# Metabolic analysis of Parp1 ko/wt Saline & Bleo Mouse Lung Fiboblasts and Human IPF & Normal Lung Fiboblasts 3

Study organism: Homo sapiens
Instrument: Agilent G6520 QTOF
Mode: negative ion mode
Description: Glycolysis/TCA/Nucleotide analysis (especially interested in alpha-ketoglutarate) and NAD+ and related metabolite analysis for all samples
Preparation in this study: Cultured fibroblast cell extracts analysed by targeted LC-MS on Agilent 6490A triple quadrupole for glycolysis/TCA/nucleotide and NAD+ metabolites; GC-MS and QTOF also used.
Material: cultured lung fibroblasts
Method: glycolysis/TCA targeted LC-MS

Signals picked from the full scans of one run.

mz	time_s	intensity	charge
433.293	1028	5.6e2	-
190.971	1029	1.1e3	-
171.101	1029	1.0e3	-
287.054	1029	8.7e2	-
87.009	1029	5.8e2	-
187.094	1029	4.9e2	-
176.980	1030	1.0e3	-
159.009	1030	7.5e2	-
241.216	1030	7.4e2	-
273.021	1030	5.0e2	-
313.972	1031	8.6e2	-
235.177	1031	7.2e2	-
392.938	1032	1.0e3	-
315.964	1033	9.6e2	-
464.944	1033	7.5e2	-
709.945	1033	5.2e2	-
258.922	1034	6.6e2	-
305.024	1034	5.8e2	-
585.074	1036	6.2e2	-
1038.011	1036	6.2e2	-
718.114	1036	5.2e2	-
370.018	1037	1.1e3	-
403.027	1037	8.8e2	-
713.141	1037	8.6e2	-
285.100	1037	8.0e2	-
369.012	1037	6.9e2	-
393.037	1037	6.7e2	-
129.020	1037	6.1e2	-
415.016	1037	6.0e2	-
718.124	1037	6.0e2	-
313.968	1038	8.4e2	-
447.997	1038	5.5e2	-
497.053	1038	5.3e2	-
348.023	1038	5.0e2	-
235.989	1039	1.2e3	-
445.023	1039	1.1e3	-
227.203	1039	6.6e2	-
431.038	1039	5.3e2	-
482.976	1040	1.1e3	-
192.986	1040	9.8e2	-
